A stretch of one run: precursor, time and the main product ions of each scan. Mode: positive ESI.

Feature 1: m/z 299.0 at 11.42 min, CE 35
[281.1 / 100; 200.9 / 40; 136.6 / 33; 280.5 / 15; 239.2 / 8; 263.0 / 7; 214.9 / 6; 283.2 / 5]

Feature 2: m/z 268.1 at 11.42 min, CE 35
[105.9 / 100; 250.1 / 51; 232.1 / 9; 147.9 / 4]

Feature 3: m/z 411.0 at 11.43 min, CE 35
[230.9 / 100; 318.9 / 94]

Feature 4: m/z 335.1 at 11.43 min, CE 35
[261.0 / 100; 172.9 / 20; 243.1 / 7; 98.9 / 6; 163.0 / 4; 155.0 / 3]

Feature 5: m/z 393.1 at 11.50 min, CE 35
[133.0 / 100]

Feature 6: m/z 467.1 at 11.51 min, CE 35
[335.2 / 100; 133.0 / 5]

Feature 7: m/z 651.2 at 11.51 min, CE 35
[519.0 / 100; 471.0 / 88; 338.9 / 85; 356.7 / 42; 295.0 / 32; 518.2 / 31; 456.3 / 30; 559.1 / 27; 632.4 / 27; 455.3 / 22; 552.9 / 19; 497.2 / 17; 633.7 / 15; 540.7 / 12; 327.0 / 11; 562.0 / 11; 379.2 / 8; 324.2 / 6; 544.9 / 6; 509.5 / 6; 241.2 / 5; 276.9 / 5]

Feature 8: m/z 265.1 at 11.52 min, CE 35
[132.9 / 100; 122.0 / 31; 144.0 / 18; 219.0 / 11; 247.1 / 4]

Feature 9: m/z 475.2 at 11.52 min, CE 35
[339.2 / 100; 457.1 / 85; 343.2 / 44; 292.9 / 43; 314.3 / 28; 457.9 / 28; 431.1 / 26; 312.9 / 24; 377.0 / 23; 385.1 / 15; 417.3 / 12; 320.1 / 12; 216.1 / 10; 397.0 / 10; 354.2 / 7; 342.5 / 7; 336.8 / 7]

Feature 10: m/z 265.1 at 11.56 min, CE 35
[132.9 / 100; 121.9 / 5]

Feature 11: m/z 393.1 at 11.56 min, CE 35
[132.9 / 100]

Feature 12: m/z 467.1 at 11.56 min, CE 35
[335.1 / 100; 132.9 / 5]

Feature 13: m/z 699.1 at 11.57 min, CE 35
[537.0 / 100; 405.1 / 8]

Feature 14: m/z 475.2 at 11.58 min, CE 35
[458.1 / 100; 360.1 / 55; 338.9 / 37; 377.1 / 35; 331.2 / 22; 307.5 / 21; 168.3 / 16; 321.3 / 16; 350.9 / 12; 457.4 / 10; 334.5 / 9]

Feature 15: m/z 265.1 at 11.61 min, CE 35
[132.9 / 100; 121.9 / 4]

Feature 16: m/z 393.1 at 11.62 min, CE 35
[132.9 / 100]

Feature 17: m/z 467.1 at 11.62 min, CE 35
[335.1 / 100; 133.0 / 4]

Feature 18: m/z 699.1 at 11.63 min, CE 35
[537.0 / 100; 405.0 / 11]

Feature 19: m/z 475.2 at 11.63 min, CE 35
[336.1 / 100; 377.1 / 98; 410.9 / 80; 257.1 / 62; 357.7 / 42; 458.0 / 40; 294.9 / 31; 361.0 / 30; 456.9 / 25; 343.4 / 24; 387.3 / 24; 432.1 / 23; 132.8 / 22; 313.2 / 22; 391.9 / 22; 215.1 / 18; 429.5 / 16]

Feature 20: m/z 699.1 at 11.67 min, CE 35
[537.0 / 100; 405.1 / 10; 567.0 / 3]

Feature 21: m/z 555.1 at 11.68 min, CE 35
[242.8 / 100; 260.9 / 78; 422.8 / 67; 404.8 / 32; 374.9 / 10; 224.7 / 9; 457.1 / 7; 206.9 / 7; 393.0 / 5]

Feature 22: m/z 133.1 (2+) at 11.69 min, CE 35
[86.8 / 100; 115.8 / 5]

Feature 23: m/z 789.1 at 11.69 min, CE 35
[690.9 / 100; 703.0 / 70; 454.9 / 65; 503.3 / 52; 764.0 / 48; 529.2 / 31; 656.9 / 25; 730.5 / 17; 593.0 / 15]

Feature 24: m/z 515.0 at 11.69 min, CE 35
[416.9 / 100; 381.8 / 30; 319.0 / 13; 497.0 / 11; 162.0 / 5; 335.2 / 5; 255.2 / 4; 497.7 / 4]

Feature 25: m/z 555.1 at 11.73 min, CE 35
[242.9 / 100; 260.9 / 93; 422.7 / 56; 405.0 / 20; 374.9 / 14; 456.9 / 11; 207.0 / 10; 392.9 / 10; 404.3 / 6; 224.5 / 4; 225.1 / 4; 421.7 / 3]

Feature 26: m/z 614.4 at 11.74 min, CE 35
[515.9 / 100; 480.8 / 16; 514.0 / 6; 418.0 / 6; 595.9 / 4; 480.0 / 3]

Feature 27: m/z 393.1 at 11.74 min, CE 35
[260.9 / 100; 134.0 / 68; 242.8 / 68; 132.9 / 13; 376.0 / 11; 225.0 / 8; 206.9 / 6; 231.8 / 4]

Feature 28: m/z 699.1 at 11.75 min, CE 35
[537.9 / 100; 536.9 / 97; 405.0 / 41; 601.8 / 8; 566.9 / 3]

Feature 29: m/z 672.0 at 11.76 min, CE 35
[574.0 / 100; 510.0 / 52; 539.1 / 45; 538.5 / 30; 611.3 / 21; 509.0 / 19; 567.4 / 17; 653.2 / 10; 332.8 / 9; 477.9 / 7; 279.1 / 7; 627.7 / 5; 537.7 / 5; 495.1 / 4]

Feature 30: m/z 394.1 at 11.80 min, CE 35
[260.9 / 100; 134.0 / 91; 242.9 / 82; 375.9 / 14; 132.9 / 14; 224.9 / 7; 231.8 / 6; 206.9 / 4]

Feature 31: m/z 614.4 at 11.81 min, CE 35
[515.8 / 100; 480.9 / 24; 417.9 / 7; 382.9 / 3]

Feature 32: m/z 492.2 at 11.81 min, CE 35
[341.1 / 100; 183.1 / 21; 359.0 / 15; 295.1 / 6; 323.0 / 4; 313.1 / 3]

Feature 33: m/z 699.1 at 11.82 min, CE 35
[538.0 / 100; 405.0 / 53; 536.9 / 49; 601.7 / 5]

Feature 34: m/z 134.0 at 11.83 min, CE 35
[115.8 / 100; 87.8 / 27]

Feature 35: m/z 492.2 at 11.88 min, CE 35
[341.0 / 100; 183.0 / 33; 359.0 / 18; 295.0 / 10; 165.0 / 5; 323.1 / 5; 358.4 / 3; 277.0 / 3]

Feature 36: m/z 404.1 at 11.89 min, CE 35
[133.9 / 100; 386.0 / 13; 253.1 / 12]

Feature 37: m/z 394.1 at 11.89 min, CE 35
[260.8 / 100; 243.0 / 88; 133.9 / 72; 376.0 / 12; 133.0 / 9; 224.9 / 6; 231.8 / 6; 207.0 / 6]

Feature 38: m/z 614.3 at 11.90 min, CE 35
[515.8 / 100; 480.8 / 19; 417.9 / 6]

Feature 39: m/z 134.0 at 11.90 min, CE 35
[115.9 / 100; 87.9 / 27]

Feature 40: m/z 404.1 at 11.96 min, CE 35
[133.9 / 100; 386.0 / 15; 253.0 / 13]

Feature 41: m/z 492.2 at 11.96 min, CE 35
[341.0 / 100; 183.0 / 28; 359.0 / 19; 179.0 / 11; 295.1 / 8; 394.1 / 6; 323.0 / 5; 164.9 / 4]

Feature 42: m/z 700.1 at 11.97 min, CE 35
[537.9 / 100; 405.0 / 55; 537.0 / 15; 307.0 / 3]

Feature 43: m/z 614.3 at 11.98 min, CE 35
[515.9 / 100; 480.9 / 24]

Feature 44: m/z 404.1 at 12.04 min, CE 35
[133.9 / 100; 386.0 / 17; 253.0 / 12]

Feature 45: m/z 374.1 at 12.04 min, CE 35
[133.9 / 100; 356.1 / 6]

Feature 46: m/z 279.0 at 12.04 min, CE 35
[261.0 / 100; 260.3 / 12; 230.2 / 4]

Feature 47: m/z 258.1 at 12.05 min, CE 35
[103.9 / 100]

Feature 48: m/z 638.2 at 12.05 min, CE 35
[325.0 / 100; 486.7 / 27; 620.1 / 18; 324.3 / 14; 342.9 / 11; 458.0 / 11; 289.0 / 8; 540.1 / 7; 504.9 / 4]

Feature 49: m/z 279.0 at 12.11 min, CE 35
[260.9 / 100]

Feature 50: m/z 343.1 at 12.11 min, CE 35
[325.0 / 100; 288.9 / 6; 253.1 / 5; 162.8 / 3]

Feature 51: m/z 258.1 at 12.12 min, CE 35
[103.9 / 100]

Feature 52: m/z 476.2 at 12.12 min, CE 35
[325.0 / 100; 134.0 / 28; 163.0 / 23; 458.1 / 20; 342.9 / 17; 289.0 / 13; 296.1 / 9; 271.0 / 6; 306.8 / 5; 144.8 / 5; 440.2 / 4]

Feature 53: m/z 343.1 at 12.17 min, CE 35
[325.0 / 100; 288.9 / 5; 162.9 / 4]

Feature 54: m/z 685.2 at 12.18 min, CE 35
[667.1 / 100; 324.9 / 52; 505.7 / 30; 343.2 / 30; 342.4 / 29; 487.1 / 28; 482.0 / 26; 668.1 / 24; 650.2 / 24; 648.9 / 18; 325.8 / 17; 463.2 / 17; 419.5 / 17; 360.6 / 15; 271.0 / 14; 504.8 / 14; 356.1 / 12; 428.9 / 10; 483.2 / 9; 503.3 / 8; 613.1 / 8; 486.0 / 8]

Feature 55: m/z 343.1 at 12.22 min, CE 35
[325.1 / 100; 324.5 / 19]

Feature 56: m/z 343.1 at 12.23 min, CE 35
[183.0 / 100; 165.0 / 10; 146.9 / 7; 128.9 / 3]

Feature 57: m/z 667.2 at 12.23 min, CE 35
[325.1 / 100; 486.9 / 98; 649.1 / 62; 648.5 / 62; 504.8 / 24; 342.9 / 22; 485.5 / 18; 576.3 / 17; 594.6 / 15; 469.3 / 13; 390.2 / 10; 313.0 / 9; 617.7 / 8; 288.8 / 6; 397.0 / 5; 451.2 / 5; 630.7 / 5; 372.3 / 3]

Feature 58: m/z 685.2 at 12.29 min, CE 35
[325.0 / 100; 486.8 / 65; 648.9 / 64; 326.1 / 47; 667.1 / 32; 503.5 / 23; 667.7 / 21; 514.7 / 17; 345.2 / 13; 446.0 / 12; 289.0 / 11; 315.8 / 10; 668.4 / 8; 511.3 / 8; 376.7 / 7; 340.2 / 5; 504.8 / 4]

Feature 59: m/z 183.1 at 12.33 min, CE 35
[165.9 / 100; 147.9 / 48; 130.0 / 13; 69.9 / 3]

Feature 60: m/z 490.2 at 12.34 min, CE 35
[147.9 / 100; 240.2 / 8; 379.0 / 6; 310.3 / 5; 361.1 / 4; 268.5 / 4; 325.0 / 4]

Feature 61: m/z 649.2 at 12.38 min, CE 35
[325.1 / 100; 288.8 / 28; 486.7 / 20; 271.0 / 18; 324.4 / 12; 223.1 / 5; 253.0 / 5]

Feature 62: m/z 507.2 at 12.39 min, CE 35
[345.2 / 100; 296.4 / 62; 325.0 / 40; 363.0 / 29; 506.8 / 25; 437.7 / 21; 298.6 / 15; 243.4 / 15; 282.0 / 13; 366.6 / 12; 174.9 / 11; 391.3 / 8; 225.2 / 8; 270.6 / 7; 256.4 / 7; 448.3 / 6; 352.6 / 6; 479.0 / 5; 297.4 / 5; 326.2 / 4]

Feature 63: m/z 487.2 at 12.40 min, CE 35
[469.3 / 100; 239.3 / 96; 430.5 / 88; 324.8 / 86; 190.9 / 79; 271.1 / 74; 405.3 / 73; 398.3 / 70; 277.2 / 67; 371.4 / 38; 334.7 / 32; 279.1 / 26; 252.4 / 23; 177.1 / 20]

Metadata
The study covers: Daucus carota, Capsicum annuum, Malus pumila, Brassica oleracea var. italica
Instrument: LTQ-FT (Thermo Fisher Scientific)
This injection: organism: Malus pumila; tissue: fruit; isolate: KDRI2022_SE62_KP001
Project: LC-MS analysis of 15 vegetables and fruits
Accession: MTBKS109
